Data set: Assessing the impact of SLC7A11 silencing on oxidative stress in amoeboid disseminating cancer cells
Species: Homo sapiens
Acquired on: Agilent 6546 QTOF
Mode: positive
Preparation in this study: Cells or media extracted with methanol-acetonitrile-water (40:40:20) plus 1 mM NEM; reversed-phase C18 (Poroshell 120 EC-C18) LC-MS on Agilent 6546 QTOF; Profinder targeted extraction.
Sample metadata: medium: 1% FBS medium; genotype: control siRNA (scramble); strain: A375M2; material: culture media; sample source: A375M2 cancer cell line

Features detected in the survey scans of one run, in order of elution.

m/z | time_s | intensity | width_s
540.191 | 474 | 1.1e4 | 9
231.072 | 474 | 1.1e4 | 6
485.354 | 474 | 9.6e3 | 4
572.134 | 474 | 9.2e3 | 8
249.083 | 474 | 8.9e3 | 5
739.320 | 474 | 6.7e3 | 4
385.242 | 474 | 6.4e3 | 5
810.323 | 474 | 6.1e3 | 9
445.079 | 474 | 5.8e3 | 7
765.209 | 474 | 5.2e3 | 7
104.048 | 475 | 2.2e4 | 12
136.074 | 475 | 1.3e4 | 16
417.942 | 475 | 1.2e4 | 11
320.078 | 475 | 1.2e4 | 8
190.016 | 475 | 8.4e3 | 11
583.018 | 475 | 8.2e3 | 10
319.134 | 475 | 8.1e3 | 6
531.083 | 475 | 7.6e3 | 11
106.041 | 475 | 6.9e3 | 13
551.076 | 475 | 6.9e3 | 10
213.064 | 475 | 5.4e3 | 5
331.163 | 476 | 2.1e4 | 9
364.017 | 476 | 1.6e4 | 12
577.937 | 476 | 1.1e4 | 10
146.059 | 476 | 1.1e4 | 14
590.086 | 476 | 9.2e3 | 6
385.999 | 476 | 9.0e3 | 11
250.037 | 476 | 8.7e3 | 12
596.101 | 476 | 8.6e3 | 6
149.066 | 476 | 8.3e3 | 11
383.190 | 476 | 8.2e3 | 5
555.956 | 476 | 8.1e3 | 12
192.031 | 476 | 6.9e3 | 11
467.076 | 476 | 6.2e3 | 9
120.055 | 476 | 6.1e3 | 10
366.006 | 476 | 6.0e3 | 12
758.980 | 476 | 5.4e3 | 9
120.317 | 476 | 5.2e3 | 9
545.072 | 477 | 1.7e4 | 10
106.072 | 477 | 1.6e4 | 12
120.251 | 477 | 1.4e4 | 11
342.048 | 477 | 8.3e3 | 12
354.135 | 477 | 8.0e3 | 8
375.113 | 477 | 6.5e3 | 10
325.086 | 477 | 5.9e3 | 6
108.058 | 477 | 5.7e3 | 12
732.124 | 477 | 5.6e3 | 7
395.965 | 477 | 5.6e3 | 10
245.184 | 477 | 5.4e3 | 10
104.063 | 478 | 3.4e4 | 6
120.224 | 478 | 1.8e4 | 11
283.070 | 478 | 1.2e4 | 6
234.059 | 478 | 1.0e4 | 13
120.289 | 478 | 8.4e3 | 10
462.840 | 478 | 8.0e3 | 11
638.197 | 478 | 6.8e3 | 4
676.750 | 478 | 5.6e3 | 11
164.919 | 478 | 5.3e3 | 12
477.989 | 479 | 1.5e4 | 6
445.122 | 479 | 1.4e4 | 5
462.023 | 479 | 1.4e4 | 5
451.139 | 479 | 1.3e4 | 4
484.005 | 479 | 9.3e3 | 5
675.931 | 479 | 9.2e3 | 6
440.858 | 479 | 8.4e3 | 12
697.915 | 479 | 7.6e3 | 3
429.146 | 479 | 7.2e3 | 4
621.080 | 479 | 5.6e3 | 5
665.047 | 479 | 5.5e3 | 5
632.181 | 479 | 5.2e3 | 4
456.006 | 480 | 2.9e4 | 10
407.163 | 480 | 2.5e4 | 5
116.033 | 480 | 2.1e4 | 5
505.170 | 480 | 1.9e4 | 4
440.040 | 480 | 1.6e4 | 6
160.095 | 480 | 1.6e4 | 6
113.059 | 480 | 1.4e4 | 5
631.967 | 480 | 1.4e4 | 9
224.088 | 480 | 1.3e4 | 11
499.154 | 480 | 1.3e4 | 4
675.113 | 480 | 1.1e4 | 5
156.100 | 480 | 1.0e4 | 6
374.913 | 480 | 9.9e3 | 30
467.691 | 480 | 8.7e3 | 5
174.110 | 480 | 7.5e3 | 5
200.057 | 480 | 6.7e3 | 9
153.051 | 480 | 6.4e3 | 9
260.069 | 480 | 6.3e3 | 5
616.003 | 480 | 6.3e3 | 5
719.076 | 480 | 6.3e3 | 4
697.093 | 480 | 6.2e3 | 4
599.103 | 480 | 5.7e3 | 4
130.085 | 480 | 5.4e3 | 6
198.961 | 480 | 5.4e3 | 38
669.913 | 480 | 5.2e3 | 9
637.049 | 480 | 5.2e3 | 5
873.056 | 480 | 5.2e3 | 5
128.001 | 481 | 1.7e4 | 10
418.049 | 481 | 1.5e4 | 6
653.134 | 481 | 1.5e4 | 5
609.987 | 481 | 1.4e4 | 8
653.950 | 481 | 9.7e3 | 9
458.685 | 481 | 9.2e3 | 6
259.066 | 481 | 8.8e3 | 11
691.080 | 481 | 7.6e3 | 4
867.035 | 481 | 6.9e3 | 5
112.074 | 481 | 6.6e3 | 6
420.038 | 481 | 6.0e3 | 8
416.015 | 481 | 5.2e3 | 9
150.076 | 482 | 1.5e4 | 5
471.972 | 482 | 1.2e4 | 10
647.935 | 482 | 6.4e3 | 9
597.238 | 482 | 6.2e3 | 7
411.220 | 483 | 2.2e4 | 7
371.200 | 483 | 1.5e4 | 12
100.075 | 483 | 1.3e4 | 6
267.093 | 483 | 1.1e4 | 5
471.106 | 483 | 7.7e3 | 5
192.063 | 483 | 5.9e3 | 16
418.156 | 483 | 5.5e3 | 4
261.088 | 484 | 2.0e4 | 10
209.126 | 484 | 1.0e4 | 10
217.102 | 484 | 8.0e3 | 12
182.077 | 484 | 5.8e3 | 6
110.974 | 484 | 5.8e3 | 8
110.007 | 485 | 5.8e3 | 27
143.080 | 485 | 5.6e3 | 12
231.082 | 485 | 5.5e3 | 7
111.010 | 485 | 5.5e3 | 7
383.189 | 486 | 2.2e4 | 9
199.070 | 486 | 9.5e3 | 13
302.157 | 486 | 9.1e3 | 5
169.132 | 486 | 6.7e3 | 4
269.108 | 486 | 6.2e3 | 8
329.074 | 486 | 5.6e3 | 7
138.090 | 486 | 5.2e3 | 6
277.091 | 487 | 9.1e3 | 15
273.093 | 487 | 5.7e3 | 8
180.062 | 487 | 5.3e3 | 4
202.015 | 488 | 3.2e4 | 5
276.129 | 488 | 1.6e4 | 5
247.073 | 488 | 1.4e4 | 6
253.080 | 488 | 1.1e4 | 7
184.005 | 488 | 1.0e4 | 5
132.010 | 488 | 8.1e3 | 5
174.020 | 488 | 6.7e3 | 6
460.981 | 488 | 6.5e3 | 5
384.191 | 488 | 6.2e3 | 7
291.036 | 488 | 6.2e3 | 5
201.067 | 489 | 2.5e4 | 13
130.064 | 489 | 2.1e4 | 5
195.120 | 489 | 6.4e3 | 9
230.889 | 489 | 5.9e3 | 41
363.113 | 489 | 5.1e3 | 5
321.142 | 490 | 3.1e4 | 4
102.090 | 490 | 2.6e4 | 6
485.354 | 490 | 1.7e4 | 4
309.153 | 490 | 9.0e3 | 6
123.116 | 490 | 6.5e3 | 6
250.150 | 490 | 5.9e3 | 4
277.944 | 490 | 5.8e3 | 13
521.330 | 490 | 5.3e3 | 4
176.979 | 490 | 5.2e3 | 41
144.064 | 491 | 1.5e4 | 6
469.005 | 491 | 1.1e4 | 38
279.122 | 491 | 7.8e3 | 9
395.141 | 491 | 6.5e3 | 6
275.100 | 492 | 2.1e4 | 7
434.842 | 492 | 1.3e4 | 57
239.965 | 492 | 8.1e3 | 41
376.891 | 492 | 6.5e3 | 42
327.152 | 493 | 2.1e4 | 7
134.059 | 493 | 2.1e4 | 9
247.106 | 493 | 1.0e4 | 9
249.122 | 493 | 1.0e4 | 9
372.868 | 493 | 6.9e3 | 42
160.074 | 493 | 6.6e3 | 9
307.093 | 493 | 5.6e3 | 9
197.988 | 493 | 5.5e3 | 14
410.815 | 493 | 5.4e3 | 27
293.111 | 493 | 5.2e3 | 13
376.114 | 494 | 1.9e4 | 11
151.061 | 494 | 1.8e4 | 8
374.902 | 494 | 1.1e4 | 42
106.064 | 494 | 1.1e4 | 8
122.059 | 494 | 7.6e3 | 10
123.066 | 494 | 6.1e3 | 9
358.104 | 495 | 2.8e4 | 6
180.929 | 495 | 1.8e4 | 41
158.026 | 495 | 1.3e4 | 9
471.083 | 495 | 8.0e3 | 8
212.036 | 495 | 6.1e3 | 15
287.067 | 496 | 1.2e4 | 6
647.044 | 496 | 1.1e4 | 13
477.098 | 496 | 8.5e3 | 7
302.890 | 496 | 7.7e3 | 15
248.063 | 496 | 6.8e3 | 11
653.059 | 496 | 5.4e3 | 7
181.095 | 497 | 1.1e4 | 18
394.106 | 497 | 5.7e3 | 8
